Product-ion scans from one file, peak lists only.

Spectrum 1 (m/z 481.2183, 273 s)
strong (>30%): 481.2182

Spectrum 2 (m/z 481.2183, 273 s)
strong (>30%): 136.0390 164.0336 237.0860
medium (5-30%): 108.0447 117.0544 121.1000 123.0788 125.0958 135.1171 146.0246 146.0612 164.0428 181.1222 191.0823 193.0608 199.1327 201.0634 209.0909 219.0774 221.0573 237.0953 247.0704 265.0827
weak (<5%): 102.0581 109.0647 135.0546 153.1260 153.1322 159.1170 164.0641 193.0467 205.0606 219.0881 237.1191 309.1049 361.1089
